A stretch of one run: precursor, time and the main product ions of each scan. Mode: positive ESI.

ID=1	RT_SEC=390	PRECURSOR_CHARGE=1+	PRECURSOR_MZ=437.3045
M/Z,Relative
95.0858,0.44
107.0855,0.41
109.1012,0.33
119.0856,0.49
121.1009,0.33
133.1012,0.44
145.1011,0.64
147.1166,0.38
159.1170,0.52
161.1323,0.46
171.1165,0.29
173.1321,0.50
175.1481,0.31
185.1325,1.00
187.1477,0.62
199.1482,0.53
231.1379,0.45
233.1535,0.38

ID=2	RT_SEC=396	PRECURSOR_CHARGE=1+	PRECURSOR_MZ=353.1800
M/Z,Relative
56.0624,0.03
67.0547,0.05
69.0702,0.03
80.9664,0.03
81.0702,0.04
85.9163,0.03
95.0856,0.04
121.1015,0.05
331.1358,0.06
333.1503,0.07
335.1665,1.00
336.1710,0.03
353.1801,0.26

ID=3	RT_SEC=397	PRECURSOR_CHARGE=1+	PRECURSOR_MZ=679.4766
M/Z,Relative
67.0471,0.06
111.9763,0.06
199.1611,0.06
272.9937,0.06
351.2123,0.09
351.2508,0.08
367.2461,0.24
512.8181,0.07
562.6215,0.08
679.4781,1.00

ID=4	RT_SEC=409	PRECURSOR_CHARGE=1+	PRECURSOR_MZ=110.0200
M/Z,Relative
67.0545,0.07
72.9373,0.03
77.9989,0.13
81.0699,0.03
87.0041,1.00
88.0042,0.10
90.9475,0.03
96.0092,0.09
97.0095,0.04

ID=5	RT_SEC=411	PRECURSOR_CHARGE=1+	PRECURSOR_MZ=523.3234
M/Z,Relative
56.0527,0.02
105.0951,0.02
202.9190,0.02
255.2098,0.08
273.2199,0.03
312.2207,0.03
404.9318,0.02
425.3698,0.02
455.3091,0.17
456.3126,0.02
481.3270,0.17
482.3291,0.10
523.3227,1.00

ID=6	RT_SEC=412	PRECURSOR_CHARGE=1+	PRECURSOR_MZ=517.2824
M/Z,Relative
81.0700,0.07
95.0857,0.08
112.9905,0.06
131.0018,0.10
149.0117,0.05
176.9921,0.09
251.0288,0.06
255.2103,0.10
281.1697,0.05
294.3227,0.04
334.7018,0.04
384.1857,0.05
401.2376,0.06
463.2664,0.05
489.2862,0.08
517.2849,1.00

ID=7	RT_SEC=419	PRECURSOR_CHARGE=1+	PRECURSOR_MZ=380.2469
M/Z,Relative
321.2095,0.56
322.2141,0.04
339.2206,1.00
340.2244,0.10
357.2310,0.44
358.2346,0.05
362.2365,0.03
380.2475,0.04

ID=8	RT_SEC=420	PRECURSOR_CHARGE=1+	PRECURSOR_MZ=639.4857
M/Z,Relative
56.0760,0.03
69.0125,0.02
90.0964,0.02
170.0018,0.03
321.2091,0.43
339.2209,1.00
355.2459,0.16
357.2305,0.66
358.2379,0.04
375.2409,0.04
380.2450,0.04
639.4839,0.16

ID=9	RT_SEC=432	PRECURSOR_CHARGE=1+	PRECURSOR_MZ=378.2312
M/Z,Relative
153.0595,0.04
173.1309,0.04
188.9877,0.04
218.1805,0.04
313.2179,0.04
337.2047,0.46
355.2159,1.00
356.2188,0.08

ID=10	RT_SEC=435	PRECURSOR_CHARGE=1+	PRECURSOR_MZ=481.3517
M/Z,Relative
95.0858,0.03
115.0367,0.32
126.0218,0.07
168.0213,0.03
199.1491,0.04
209.1313,0.04
234.0127,0.03
255.0966,0.03
375.9949,0.04
463.2677,0.03
481.3531,1.00

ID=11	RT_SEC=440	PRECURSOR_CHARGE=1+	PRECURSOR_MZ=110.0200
M/Z,Relative
67.0545,0.07
72.9373,0.03
77.9989,0.11
81.0699,0.02
87.0040,1.00
88.0042,0.12
90.9476,0.03
96.0092,0.09
97.0094,0.06

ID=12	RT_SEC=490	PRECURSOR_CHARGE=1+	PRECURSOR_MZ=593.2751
M/Z,Relative
214.1244,0.04
345.7138,0.05
533.2539,0.27
593.2743,1.00

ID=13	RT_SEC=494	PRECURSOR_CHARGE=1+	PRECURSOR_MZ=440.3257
M/Z,Relative
91.1199,0.02
105.9340,0.02
158.0339,0.18
187.1495,0.02
305.2808,0.09
440.3260,1.00

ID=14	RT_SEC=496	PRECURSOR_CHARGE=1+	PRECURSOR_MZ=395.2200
M/Z,Relative
116.9720,0.16
116.9844,0.31
131.0001,0.28
142.9998,0.24
158.9953,0.28
167.0361,0.15
173.0105,0.62
174.9899,0.67
177.0054,0.51
181.0527,0.25
185.0110,0.12
187.0257,0.13
189.0058,0.68
199.0268,0.13
209.0838,0.15
313.1670,0.31
331.1783,1.00
349.1887,0.61

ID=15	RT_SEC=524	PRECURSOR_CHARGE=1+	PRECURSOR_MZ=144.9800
M/Z,Relative
62.9294,0.21
103.9555,0.10
121.9661,1.00
144.9821,0.05

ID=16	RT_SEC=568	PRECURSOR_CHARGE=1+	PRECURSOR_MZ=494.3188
M/Z,Relative
57.0703,0.31
91.0549,0.04
142.8845,0.03
253.0425,0.80
309.1050,0.79
310.1112,0.04
365.1674,1.00
365.2114,0.05
421.2309,0.30
477.2980,0.05

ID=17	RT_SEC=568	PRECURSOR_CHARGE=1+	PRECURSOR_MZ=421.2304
M/Z,Relative
57.0704,0.41
91.0548,0.04
146.1050,0.04
147.1167,0.04
253.0421,1.00
254.0445,0.05
309.1039,0.49
365.1679,0.07

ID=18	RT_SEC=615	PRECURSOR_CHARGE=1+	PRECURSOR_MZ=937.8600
M/Z,Relative
63.8871,0.05
66.0927,0.06
67.0853,0.05
197.0119,0.09
212.0382,0.06
213.0065,0.29
214.9859,0.45
229.0014,1.00
232.9962,0.13
247.0121,0.08
256.9808,0.07
443.4994,0.09
713.4197,0.07
899.4979,0.08

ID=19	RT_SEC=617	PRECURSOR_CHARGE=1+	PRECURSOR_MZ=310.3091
M/Z,Relative
56.8906,0.04
145.0869,0.06
156.0761,0.05
161.0544,0.05
310.3084,1.00

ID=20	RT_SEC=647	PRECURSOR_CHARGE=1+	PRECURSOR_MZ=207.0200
M/Z,Relative
115.9640,1.00
116.9718,0.02
133.9745,0.28
156.9907,0.03
165.9912,0.06
184.0013,0.11

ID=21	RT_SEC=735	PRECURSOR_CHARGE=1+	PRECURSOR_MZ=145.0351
M/Z,Relative
62.9294,0.07
84.9598,0.17
97.0076,0.08
102.9702,0.03
103.9554,0.03
104.0084,0.03
121.9661,0.35
122.0192,1.00
145.0353,0.03

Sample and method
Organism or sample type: Mus musculus
Acquired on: Q Exactive
Preparation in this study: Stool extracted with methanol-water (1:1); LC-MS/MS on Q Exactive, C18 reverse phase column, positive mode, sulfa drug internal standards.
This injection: extract: methanol-water (1:1); time: pre sleep deprivation; treatment: MV; method: C18 reverse phase, positive mode, Q Exactive; sleep: sleep deprivation; latitude and longitude as deposited: 42.06 N, 87.67 W; strain: C57BL/6N; material: stool
Project: ONR Primary - Stool
Keywords: sleep, GNPS, ONR, Stool, Metabolomics
